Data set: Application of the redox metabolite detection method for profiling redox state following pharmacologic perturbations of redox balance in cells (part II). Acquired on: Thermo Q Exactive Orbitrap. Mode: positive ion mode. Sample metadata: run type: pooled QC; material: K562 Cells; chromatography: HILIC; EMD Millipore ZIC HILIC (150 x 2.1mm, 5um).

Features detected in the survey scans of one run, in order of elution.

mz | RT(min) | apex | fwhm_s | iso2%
177.045 | 0.17 | 5.0e4 | 48 | -
168.138 | 0.24 | 5.1e4 | 30 | -
172.097 | 0.32 | 5.5e4 | 66 | -
283.174 | 0.34 | 5.9e4 | 76 | -
502.373 | 0.34 | 5.6e4 | 50 | -
239.231 | 0.39 | 4.7e4 | 12 | -
230.175 | 0.42 | 5.4e4 | 69 | -
590.425 | 0.42 | 5.0e4 | 13 | -
74.113 | 0.47 | 2.1e5 | 12 | -
124.039 | 0.47 | 4.9e4 | 21 | -
75.093 | 0.49 | 3.1e5 | 69 | -
710.590 | 0.49 | 4.9e4 | 15 | -
102.055 | 0.52 | 6.3e4 | 10 | -
74.094 | 0.54 | 3.6e5 | 6 | -
411.178 | 0.54 | 5.2e4 | 49 | -
322.294 | 0.54 | 5.0e4 | 32 | -
371.162 | 0.57 | 5.8e4 | 37 | -
376.059 | 0.59 | 5.9e4 | 47 | -
441.270 | 0.62 | 4.9e4 | 17 | -
612.180 | 0.62 | 4.9e4 | 38 | -
74.113 | 0.64 | 1.8e5 | 14 | -
589.504 | 0.64 | 5.3e4 | 45 | -
119.085 | 0.69 | 1.3e5 | 76 | -
266.865 | 0.69 | 5.0e4 | 36 | -
186.944 | 0.74 | 5.6e4 | 36 | -
146.980 | 0.77 | 1.8e5 | 81 | -
306.299 | 0.77 | 5.1e4 | 32 | -
319.894 | 0.82 | 5.9e4 | 45 | -
144.982 | 0.87 | 4.0e5 | 89 | -
422.383 | 0.87 | 5.8e4 | 15 | -
300.264 | 0.87 | 5.8e4 | 29 | -
149.013 | 0.87 | 5.6e4 | 58 | -
577.412 | 0.87 | 4.8e4 | 33 | -
161.096 | 0.89 | 1.4e5 | 60 | -
214.099 | 0.94 | 4.8e4 | 49 | -
210.181 | 0.99 | 1.3e5 | 32 | -
107.967 | 1.02 | 5.4e4 | 28 | -
74.113 | 1.09 | 1.5e5 | 23 | -
247.884 | 1.09 | 8.4e4 | 16 | -
200.863 | 1.09 | 7.3e4 | 40 | -
373.994 | 1.09 | 5.0e4 | 11 | -
184.889 | 1.12 | 2.5e5 | 39 | -
162.907 | 1.12 | 1.4e5 | 40 | -
224.881 | 1.16 | 1.3e5 | 39 | -
86.060 | 1.16 | 5.4e4 | 26 | -
196.126 | 1.16 | 5.1e4 | 37 | -
74.113 | 1.23 | 1.4e5 | 13 | -
383.399 | 1.23 | 6.2e4 | 65 | -
290.852 | 1.27 | 6.2e4 | 44 | -
74.094 | 1.31 | 2.9e5 | 11 | -
74.089 | 1.31 | 8.3e4 | 9 | -
74.102 | 1.31 | 5.8e4 | 22 | -
74.100 | 1.38 | 1.2e5 | 20 | -
399.394 | 1.38 | 5.0e4 | 20 | -
102.091 | 1.42 | 6.0e4 | 15 | -
237.196 | 1.49 | 6.0e5 | 55 | -
74.103 | 1.49 | 7.3e4 | 44 | -
296.051 | 1.49 | 6.8e4 | 24 | -
160.901 | 1.49 | 6.4e4 | 26 | -
250.188 | 1.49 | 5.7e4 | 11 | -
358.200 | 1.49 | 5.6e4 | 13 | -
238.180 | 1.49 | 5.6e4 | 13 | -
285.180 | 1.49 | 5.4e4 | 9 | -
290.883 | 1.49 | 5.2e4 | 24 | -
373.097 | 1.49 | 5.1e4 | 22 | -
125.096 | 1.49 | 5.0e4 | 11 | -
290.268 | 1.49 | 4.9e4 | 13 | -
186.168 | 1.52 | 5.5e4 | 24 | -
114.091 | 1.60 | 6.3e5 | 59 | -
631.974 | 1.63 | 1.1e6 | 11 | -
764.521 | 1.63 | 1.1e6 | 19 | -
618.215 | 1.63 | 1.0e6 | 9 | -
781.584 | 1.63 | 1.0e6 | 9 | -
856.301 | 1.63 | 1.0e6 | 9 | -
546.747 | 1.63 | 9.3e5 | 9 | -
790.535 | 1.63 | 8.9e5 | 17 | -
860.611 | 1.63 | 7.3e5 | 19 | -
742.534 | 1.63 | 6.6e5 | 19 | -
880.583 | 1.63 | 6.6e5 | 11 | -
574.684 | 1.63 | 6.3e5 | 9 | -
788.542 | 1.63 | 4.5e5 | 11 | -
722.507 | 1.67 | 1.1e6 | 17 | -
856.580 | 1.67 | 1.1e6 | 11 | -
777.511 | 1.67 | 1.1e6 | 11 | -
225.184 | 1.67 | 9.8e5 | 11 | -
723.538 | 1.67 | 9.7e5 | 9 | -
770.563 | 1.67 | 9.6e5 | 19 | -
89.950 | 1.67 | 9.1e5 | 9 | -
279.158 | 1.67 | 9.0e5 | 11 | -
854.564 | 1.67 | 9.0e5 | 11 | -
559.923 | 1.67 | 8.6e5 | 9 | -
819.607 | 1.67 | 8.5e5 | 15 | -
89.949 | 1.67 | 8.1e5 | 11 | -
830.565 | 1.67 | 8.0e5 | 11 | -
84.510 | 1.67 | 8.0e5 | 9 | -
93.065 | 1.67 | 7.9e5 | 9 | -
882.594 | 1.67 | 7.4e5 | 9 | -
838.626 | 1.67 | 7.2e5 | 21 | -
93.063 | 1.67 | 7.2e5 | 11 | -
856.636 | 1.67 | 6.2e5 | 9 | -
